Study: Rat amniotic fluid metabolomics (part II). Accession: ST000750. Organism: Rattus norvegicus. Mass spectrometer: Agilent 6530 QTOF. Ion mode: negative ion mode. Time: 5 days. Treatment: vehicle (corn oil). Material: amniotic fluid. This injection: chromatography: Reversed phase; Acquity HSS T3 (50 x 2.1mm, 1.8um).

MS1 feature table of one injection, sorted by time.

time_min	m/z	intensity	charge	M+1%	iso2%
25.85	508.874	1.0e3	-	-	-
25.86	218.961	1.1e3	-	-	-
25.86	372.903	1.1e3	-	-	-
25.87	268.853	1.2e3	-	-	-
25.88	287.836	1.5e3	-	-	-
25.89	184.904	1.0e3	-	-	-
25.92	246.888	1.1e3	-	-	-
25.92	278.892	9.8e2	-	-	-
25.93	183.856	2.3e3	-	-	-
25.93	189.916	1.2e3	-	-	-
25.94	818.630	2.5e3	1	62	59
25.94	222.841	9.0e2	-	-	-
25.95	914.605	3.8e3	1	63	33
25.95	828.661	2.3e3	1	61	-
25.95	843.665	9.0e2	-	-	-
25.95	352.916	9.9e2	-	-	-
25.97	285.877	1.4e3	-	-	-
25.97	137.894	1.1e3	-	-	-
25.97	695.506	1.1e3	1	65	-
25.97	289.830	9.9e2	-	-	-
25.98	174.873	1.1e3	-	-	-
26.00	508.877	1.1e3	-	-	-
26.01	298.860	9.5e2	-	-	-
26.02	724.518	1.3e3	1	55	-
26.05	189.919	1.1e3	-	-	-
26.05	174.880	9.5e2	-	-	-
26.06	854.675	2.8e3	1	71	24
26.06	138.895	1.4e3	-	-	-
26.06	115.955	9.6e2	-	-	-
26.07	844.645	3.8e3	1	63	57
26.07	854.669	3.2e3	1	64	27
26.08	199.850	2.1e3	-	-	-
26.08	259.871	1.8e3	-	-	-
26.08	249.843	1.8e3	-	-	-
26.08	728.558	1.6e3	1	57	-
26.08	922.657	9.0e2	1	62	-
26.09	192.830	9.3e2	-	-	-
26.10	778.575	2.9e3	1	61	-
26.10	218.961	1.0e3	-	-	-
26.10	328.891	1.0e3	-	-	-
